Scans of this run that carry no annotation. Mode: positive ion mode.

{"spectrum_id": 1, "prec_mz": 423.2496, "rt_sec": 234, "moz": [423.2538, 407.3911, 407.3633, 407.3263, 407.2755, 407.1862, 405.3902, 402.3898, 402.3209, 385.2965, 363.2838, 351.3250, 351.2854, 311.3017], "intensity": [238, 53, 49, 84, 1000, 38, 49, 59, 679, 139, 100, 38, 170, 144]}

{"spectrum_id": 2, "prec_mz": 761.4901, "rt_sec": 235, "moz": [761.4949, 650.4651, 628.1928, 593.1586, 445.1207, 429.0904, 371.0996, 359.0284, 355.0697, 299.0623, 285.0118, 223.0638, 219.1712, 184.0726], "intensity": [280, 317, 982, 128, 354, 149, 1000, 295, 855, 222, 142, 166, 257, 145]}

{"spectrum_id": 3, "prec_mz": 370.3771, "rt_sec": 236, "moz": [355.3254, 355.2837, 355.2245, 355.1907, 355.1131, 355.0699, 353.3410, 338.3398, 338.2213, 321.3195, 303.3059, 59.0627], "intensity": [64, 125, 52, 38, 63, 53, 156, 1000, 32, 98, 50, 266]}

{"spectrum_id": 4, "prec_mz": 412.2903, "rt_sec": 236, "moz": [412.2938, 395.2650, 370.3748, 370.3490, 370.3276, 370.2837, 370.2207, 355.3409, 355.2806, 353.3412, 338.3417, 175.1344, 59.0616, 59.0523], "intensity": [281, 305, 143, 87, 116, 77, 92, 76, 64, 271, 1000, 79, 73, 67]}

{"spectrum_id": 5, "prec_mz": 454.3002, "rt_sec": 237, "moz": [454.3022, 413.2671, 412.2912, 395.3891, 395.2585, 353.3426, 338.3428, 301.1410], "intensity": [126, 1000, 128, 49, 59, 43, 146, 45]}

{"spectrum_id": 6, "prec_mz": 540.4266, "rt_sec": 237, "moz": [540.4282, 523.4032, 454.3009, 413.2650, 395.2627, 338.3405, 301.1440, 271.1170, 253.1082, 235.0958, 211.0958, 191.1065, 165.0907], "intensity": [297, 184, 106, 1000, 35, 50, 42, 89, 105, 49, 37, 124, 58]}

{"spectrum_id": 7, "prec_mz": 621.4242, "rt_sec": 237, "moz": [540.4283, 540.3639, 523.3976, 454.3101, 413.2675, 412.2849, 395.2614, 338.3414, 271.1183, 253.1054, 235.0950, 211.0957, 191.1059, 165.0898], "intensity": [636, 65, 450, 105, 1000, 92, 74, 76, 268, 147, 80, 69, 273, 102]}

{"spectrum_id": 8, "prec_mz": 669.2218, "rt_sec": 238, "moz": [669.2257, 621.4551, 621.4254, 621.3856, 540.4258, 540.2994, 523.4010, 522.4273, 454.3127, 413.2672, 271.1143, 219.1743, 191.1035, 59.0626], "intensity": [685, 101, 349, 342, 859, 83, 549, 112, 99, 1000, 244, 818, 141, 297]}

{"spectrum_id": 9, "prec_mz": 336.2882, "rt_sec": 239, "moz": [327.3463, 327.2470, 327.1800, 327.0783, 327.0072, 319.3067, 319.2825, 319.2648, 312.3264, 287.2340, 257.2655, 251.0004, 233.0352, 174.9903], "intensity": [272, 88, 96, 579, 87, 77, 73, 131, 1000, 74, 53, 71, 75, 68]}

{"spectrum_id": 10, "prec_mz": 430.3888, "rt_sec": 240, "moz": [430.3891, 413.3620, 412.3824, 338.3419, 338.2230, 321.3168, 312.3261, 303.3022, 297.2789, 256.2640, 174.1476, 156.1377], "intensity": [1000, 25, 10, 327, 24, 42, 17, 21, 208, 11, 105, 32]}

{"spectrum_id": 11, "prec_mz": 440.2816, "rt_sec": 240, "moz": [440.2857, 430.3903, 430.2487, 338.3432, 303.2897, 297.2797, 174.1479], "intensity": [53, 1000, 51, 101, 187, 196, 53]}

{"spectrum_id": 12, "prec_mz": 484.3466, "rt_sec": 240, "moz": [467.4124, 440.3396, 440.2935, 430.3890, 430.2390, 423.3928, 423.3244, 405.3787, 338.3444, 303.2906, 297.2783], "intensity": [52, 259, 131, 1000, 49, 40, 62, 36, 89, 415, 145]}

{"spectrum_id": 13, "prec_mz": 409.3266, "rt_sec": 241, "moz": [409.3300, 396.2956, 396.2601, 392.2836, 369.3842, 369.3647, 369.2896, 352.2373, 279.1554, 168.0360, 167.0346, 150.0262, 149.0231, 57.0712], "intensity": [324, 64, 130, 421, 58, 59, 47, 53, 54, 70, 110, 426, 1000, 52]}

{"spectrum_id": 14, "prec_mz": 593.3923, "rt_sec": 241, "moz": [593.3909, 409.3656, 409.3272, 396.4030, 396.2591, 392.2871, 369.3462, 280.1701, 279.1668, 168.0373, 167.0318, 150.0265, 149.0224, 59.0614], "intensity": [356, 66, 801, 82, 157, 532, 74, 83, 45, 124, 121, 514, 1000, 68]}

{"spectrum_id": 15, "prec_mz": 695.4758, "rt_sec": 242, "moz": [695.4755, 678.4460, 593.4606, 593.4227, 593.3885, 593.2484, 580.5406, 460.2797, 409.3297, 396.2647, 392.2855, 242.1149, 219.1737, 149.0227], "intensity": [621, 287, 103, 89, 155, 54, 297, 31, 141, 35, 128, 78, 1000, 45]}

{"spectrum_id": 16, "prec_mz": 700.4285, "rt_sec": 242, "moz": [700.4303, 695.4739, 695.3590, 678.4470, 665.4933, 622.3878, 593.4420, 593.3961, 580.5364, 460.2838, 409.3308, 392.2918, 242.1136, 219.1740], "intensity": [1000, 795, 150, 404, 44, 75, 74, 118, 491, 45, 97, 66, 74, 990]}

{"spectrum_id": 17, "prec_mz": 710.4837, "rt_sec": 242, "moz": [710.4911, 700.5505, 700.5090, 700.4336, 695.4763, 695.3806, 678.4497, 659.2882, 622.3795, 593.4418, 593.3939, 580.5403, 219.1733, 59.0629], "intensity": [296, 50, 66, 1000, 281, 45, 143, 38, 46, 53, 38, 159, 180, 45]}

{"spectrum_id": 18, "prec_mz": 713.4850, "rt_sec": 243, "moz": [713.4767, 710.5423, 710.4831, 700.5457, 700.4374, 695.4719, 695.3542, 678.4515, 659.2911, 593.3942, 580.5472, 580.5228, 482.2636, 219.1726], "intensity": [63, 74, 550, 92, 1000, 198, 73, 80, 53, 46, 129, 53, 87, 156]}

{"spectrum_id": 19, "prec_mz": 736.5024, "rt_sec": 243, "moz": [736.5044, 713.5563, 713.4962, 713.4578, 710.5494, 710.4874, 700.5311, 700.4804, 700.4275, 695.4817, 580.5324, 528.2724, 219.1717, 59.0630], "intensity": [921, 107, 255, 125, 100, 661, 118, 123, 1000, 314, 231, 181, 226, 107]}

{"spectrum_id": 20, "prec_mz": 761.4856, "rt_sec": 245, "moz": [761.4859, 744.4597, 688.3967, 219.1742, 179.1060], "intensity": [1000, 101, 35, 773, 41]}

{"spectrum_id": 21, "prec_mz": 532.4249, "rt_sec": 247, "moz": [532.4208, 515.3943, 497.3850, 478.3875, 313.2730, 259.1555, 227.1262], "intensity": [178, 40, 504, 1000, 152, 102, 30]}

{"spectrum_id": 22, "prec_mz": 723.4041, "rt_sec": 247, "moz": [723.3995, 683.5692, 532.4214, 532.3683, 521.5098, 520.5085, 497.3837, 478.3890, 313.2737, 293.1060, 292.1025, 275.0958, 274.0908, 264.2674], "intensity": [1000, 141, 281, 140, 314, 320, 739, 463, 197, 99, 444, 146, 726, 263]}

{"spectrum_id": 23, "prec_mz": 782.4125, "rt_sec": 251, "moz": [782.4171, 458.4194, 458.3707, 458.3445, 458.2954, 441.3906, 423.3823, 409.3618, 392.3149, 391.3625, 388.3426, 371.3156, 259.1903, 184.0742], "intensity": [1000, 202, 30, 47, 26, 19, 18, 17, 21, 17, 30, 333, 41, 17]}

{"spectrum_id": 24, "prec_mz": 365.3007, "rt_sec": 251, "moz": [365.2995, 325.3605, 325.3481, 325.3238, 325.3000, 325.2737, 325.2231, 325.2034, 324.2763, 312.3281, 295.1960, 127.0866, 59.0650], "intensity": [163, 31, 31, 384, 137, 94, 83, 31, 42, 1000, 40, 52, 51]}

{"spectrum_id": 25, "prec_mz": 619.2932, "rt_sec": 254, "moz": [619.2949, 589.2834, 563.2384, 361.1619, 338.3417, 338.2175, 321.3144, 303.3042], "intensity": [1000, 170, 31, 24, 750, 70, 84, 42]}

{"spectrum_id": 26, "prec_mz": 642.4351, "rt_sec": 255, "moz": [625.4085, 619.4293, 619.2943, 589.2855, 563.2346, 491.3385, 473.3273, 357.2640, 338.3423, 119.0851], "intensity": [118, 67, 1000, 162, 31, 89, 39, 66, 167, 48]}

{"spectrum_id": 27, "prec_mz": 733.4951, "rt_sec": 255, "moz": [642.5027, 642.4612, 642.4302, 642.2816, 625.4108, 619.2966, 589.2971, 589.2750, 492.2091, 491.3365, 473.3240, 357.2622, 338.3430, 211.2043], "intensity": [188, 84, 191, 180, 271, 1000, 61, 62, 73, 203, 122, 138, 107, 54]}

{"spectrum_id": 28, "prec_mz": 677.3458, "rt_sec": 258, "moz": [677.3456, 647.5125, 647.4200, 636.4482, 636.3182, 619.2974, 589.2770, 400.3782, 184.0723, 59.0623], "intensity": [217, 1000, 40, 150, 52, 392, 49, 37, 329, 33]}

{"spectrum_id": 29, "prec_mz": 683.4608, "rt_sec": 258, "moz": [683.4664, 677.4990, 677.3484, 666.3516, 647.5147, 647.4319, 642.2699, 636.4651, 636.4346, 619.3005, 579.5394, 184.0721, 119.0862, 59.0621], "intensity": [408, 1000, 476, 151, 924, 61, 42, 54, 84, 383, 79, 88, 46, 43]}

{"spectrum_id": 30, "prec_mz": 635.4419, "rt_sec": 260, "moz": [635.4399, 594.4411, 577.3927, 457.2876, 443.3116, 416.3146, 416.2793, 399.3579, 343.2236, 307.2285, 287.1638, 191.1395, 119.0838, 59.0623], "intensity": [816, 1000, 839, 36, 90, 118, 35, 63, 89, 35, 53, 34, 36, 146]}

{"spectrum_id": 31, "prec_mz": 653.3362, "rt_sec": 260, "moz": [653.3419, 635.4417, 594.4410, 577.3895, 447.1710, 443.3166, 416.3082, 413.2714, 283.1031], "intensity": [575, 1000, 612, 568, 39, 61, 59, 33, 33]}

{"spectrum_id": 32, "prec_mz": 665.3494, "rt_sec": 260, "moz": [665.3544, 653.5326, 653.3397, 635.4474, 597.2812, 594.4830, 594.4304, 577.3912, 457.2952, 447.1693, 343.2313, 283.1096, 237.1610, 119.0851], "intensity": [182, 50, 1000, 751, 63, 108, 333, 370, 51, 61, 56, 61, 59, 56]}

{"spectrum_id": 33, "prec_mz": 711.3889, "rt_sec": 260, "moz": [711.3920, 665.5081, 665.4777, 665.4407, 665.3503, 653.5255, 653.3417, 635.4455, 594.4645, 594.4124, 577.3843, 447.1702, 237.1666, 59.0620], "intensity": [1000, 133, 81, 135, 428, 42, 833, 587, 159, 146, 333, 62, 72, 108]}

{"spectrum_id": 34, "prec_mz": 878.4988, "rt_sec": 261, "moz": [878.4995, 711.3934, 693.4874, 665.4420, 665.3464, 653.3384, 635.4427, 594.4579, 577.3937], "intensity": [1000, 273, 932, 29, 51, 120, 87, 30, 43]}

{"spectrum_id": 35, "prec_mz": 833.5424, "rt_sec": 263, "moz": [833.5436, 760.4542, 704.3915, 686.3757, 542.2836, 312.3260, 219.1749], "intensity": [814, 48, 92, 46, 36, 1000, 101]}

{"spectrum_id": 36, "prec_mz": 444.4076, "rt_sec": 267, "moz": [444.4044, 427.3753, 409.3629, 395.4070, 382.3177, 377.3499, 311.2928, 253.2477, 203.1217, 174.1513, 156.1365, 139.1081, 127.1081, 59.0630], "intensity": [1000, 207, 52, 29, 38, 38, 197, 52, 49, 197, 38, 30, 34, 167]}

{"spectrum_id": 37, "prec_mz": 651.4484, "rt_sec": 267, "moz": [651.4556, 634.4484, 634.4103, 444.4036, 444.3271, 427.3951, 427.3756, 416.2558, 311.2970, 261.1106, 219.1730, 198.0874, 174.1477, 130.0229], "intensity": [410, 122, 72, 1000, 73, 44, 64, 439, 183, 49, 365, 464, 117, 64]}

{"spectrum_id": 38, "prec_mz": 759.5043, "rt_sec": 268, "moz": [759.5078, 675.6749, 338.3416, 321.3152, 303.3043, 219.1737], "intensity": [105, 578, 1000, 117, 65, 90]}

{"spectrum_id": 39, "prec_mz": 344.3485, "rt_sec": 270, "moz": [344.3516, 340.3513, 338.3413, 327.0789, 323.3154, 321.3192, 303.3022], "intensity": [188, 301, 1000, 75, 31, 145, 51]}

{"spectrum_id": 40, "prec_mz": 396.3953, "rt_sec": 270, "moz": [396.3946, 376.2990, 360.3216, 350.3395, 344.3527, 341.3053, 338.3424, 321.3154, 303.3062, 163.0743, 101.0598, 59.0623], "intensity": [121, 75, 893, 70, 47, 36, 597, 102, 40, 51, 33, 1000]}

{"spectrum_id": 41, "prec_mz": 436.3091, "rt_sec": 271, "moz": [425.3620, 419.3204, 419.1815, 419.1596, 396.3925, 396.2570, 396.2280, 394.3147, 391.2768, 377.1329, 360.3239, 338.3391, 301.1525, 149.0231], "intensity": [106, 506, 75, 117, 196, 217, 90, 135, 134, 73, 1000, 627, 81, 399]}

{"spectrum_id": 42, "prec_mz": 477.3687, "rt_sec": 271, "moz": [436.3214, 419.3151, 417.1593, 361.0969, 360.3231, 338.3428, 335.1772, 305.0323, 279.1119, 271.2072, 223.0506, 215.1425, 149.0221, 59.0625], "intensity": [182, 198, 1000, 302, 380, 323, 453, 141, 205, 108, 137, 111, 106, 126]}

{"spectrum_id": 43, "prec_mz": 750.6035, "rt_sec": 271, "moz": [697.5269, 697.4944, 436.3113, 417.1604, 413.2658, 361.0952, 360.3282, 338.3391, 335.1780, 305.0368, 279.1170, 271.2080, 223.0506, 215.1427], "intensity": [158, 158, 183, 1000, 892, 332, 920, 272, 520, 141, 259, 217, 199, 152]}

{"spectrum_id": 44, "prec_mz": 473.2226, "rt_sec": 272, "moz": [473.2228, 417.1594, 411.3839, 361.0971, 305.0342, 229.0020, 165.0303, 147.1159, 147.0197], "intensity": [505, 1000, 38, 107, 42, 43, 62, 34, 88]}

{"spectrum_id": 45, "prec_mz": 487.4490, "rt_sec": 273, "moz": [473.2230, 417.1600, 361.0980, 305.0336, 229.0026, 210.9915, 165.0301, 147.1162, 147.0190, 59.0623], "intensity": [335, 1000, 117, 56, 67, 34, 123, 59, 127, 47]}

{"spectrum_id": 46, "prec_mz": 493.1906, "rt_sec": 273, "moz": [493.1910, 487.4472, 473.2241, 417.1577, 361.0952, 305.0342, 287.0209, 241.0613, 229.0004, 223.0515, 165.0302, 159.0801, 147.1148, 147.0194], "intensity": [1000, 65, 311, 942, 106, 61, 41, 77, 41, 230, 53, 77, 39, 34]}

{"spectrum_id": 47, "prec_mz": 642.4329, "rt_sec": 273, "moz": [642.4382, 625.4094, 621.3120, 505.3481, 493.1903, 491.3350, 473.2231, 417.1579, 357.2634, 223.0517, 119.0850], "intensity": [487, 1000, 787, 33, 384, 51, 66, 185, 31, 52, 420]}

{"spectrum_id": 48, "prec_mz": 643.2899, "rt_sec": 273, "moz": [643.2934, 626.4134, 625.4102, 621.3087, 493.1898, 473.2234, 417.1582, 357.2641, 120.0887, 119.0848], "intensity": [784, 498, 1000, 452, 179, 43, 80, 41, 54, 193]}

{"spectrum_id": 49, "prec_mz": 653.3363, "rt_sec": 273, "moz": [653.3403, 643.4459, 643.2948, 642.4371, 626.4099, 625.4110, 621.3157, 493.1890, 447.1694, 417.1603], "intensity": [273, 228, 1000, 248, 598, 698, 228, 78, 39, 39]}

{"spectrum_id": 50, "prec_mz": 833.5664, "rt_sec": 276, "moz": [798.5057, 704.3890, 648.3290, 638.3375, 621.3101, 592.2651, 565.2487, 509.1861, 498.2266, 486.2258, 453.1218, 417.1602, 219.1742, 163.1106], "intensity": [37, 119, 150, 157, 1000, 280, 123, 199, 41, 54, 57, 112, 92, 39]}

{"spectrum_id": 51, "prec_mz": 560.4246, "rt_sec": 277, "moz": [560.4315, 531.3697, 475.2242, 419.1658, 418.1785, 417.1581, 361.0996, 229.0028], "intensity": [76, 95, 141, 197, 31, 1000, 42, 42]}

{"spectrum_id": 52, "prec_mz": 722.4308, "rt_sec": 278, "moz": [722.4288, 708.4181, 621.3120, 565.2490, 509.1805, 102.1279], "intensity": [1000, 499, 435, 24, 39, 168]}

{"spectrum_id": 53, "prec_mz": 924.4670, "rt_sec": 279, "moz": [924.4769, 902.4990, 815.4663, 717.4880, 695.5032, 207.9980], "intensity": [128, 1000, 49, 216, 67, 45]}

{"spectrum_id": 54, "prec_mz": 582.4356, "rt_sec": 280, "moz": [565.4094, 565.2487, 509.1865, 453.1204, 431.3376, 413.3257, 397.0615, 335.1790, 297.1280, 279.1153, 271.2064, 241.0613, 223.0514, 215.1432], "intensity": [64, 1000, 703, 291, 107, 87, 58, 59, 33, 130, 45, 41, 242, 30]}

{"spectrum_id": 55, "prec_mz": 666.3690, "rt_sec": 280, "moz": [666.3701, 659.2654, 621.3087, 565.4077, 565.2483, 509.1866, 453.1233, 431.3420, 413.3263, 223.0512], "intensity": [781, 1000, 281, 31, 576, 351, 92, 66, 61, 36]}

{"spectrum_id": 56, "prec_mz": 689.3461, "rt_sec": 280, "moz": [689.3447, 666.3667, 659.2665, 621.3102, 565.2505, 509.1856, 453.1172, 431.3374, 413.3295, 69.0472], "intensity": [145, 1000, 881, 513, 450, 343, 65, 50, 49, 50]}

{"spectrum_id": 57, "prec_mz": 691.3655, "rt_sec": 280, "moz": [691.3717, 689.3521, 666.3710, 659.2651, 621.3496, 621.3099, 565.4169, 565.2444, 509.1866, 453.1269, 431.3332, 413.3209, 397.0545, 71.0619], "intensity": [242, 213, 1000, 807, 50, 379, 71, 473, 290, 75, 80, 44, 35, 267]}

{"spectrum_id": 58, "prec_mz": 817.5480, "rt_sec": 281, "moz": [763.6142, 763.4899, 763.4532, 749.3862, 691.3606, 689.3344, 666.3752, 659.2703, 621.3135, 565.2430, 509.1847, 184.0735, 143.1536, 143.1164], "intensity": [188, 165, 273, 152, 471, 116, 702, 636, 576, 319, 195, 203, 1000, 371]}

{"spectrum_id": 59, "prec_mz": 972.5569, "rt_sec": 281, "moz": [860.6564, 817.5507, 763.5959, 763.4498, 695.4954, 691.3842, 691.3564, 666.3609, 659.2756, 621.3051, 385.2755, 361.2741, 240.1329, 235.1677], "intensity": [214, 1000, 278, 240, 482, 241, 203, 699, 482, 608, 359, 406, 205, 238]}

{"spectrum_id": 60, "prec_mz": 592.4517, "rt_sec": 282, "moz": [592.4523, 509.1866, 453.1198, 397.0608, 279.1147, 241.0642, 223.0519], "intensity": [465, 1000, 270, 53, 47, 38, 263]}

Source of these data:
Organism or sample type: Mus musculus
Method: QTOF positive mode
Time: 1 year old
Sex: female
Material: retinal tissue
Title: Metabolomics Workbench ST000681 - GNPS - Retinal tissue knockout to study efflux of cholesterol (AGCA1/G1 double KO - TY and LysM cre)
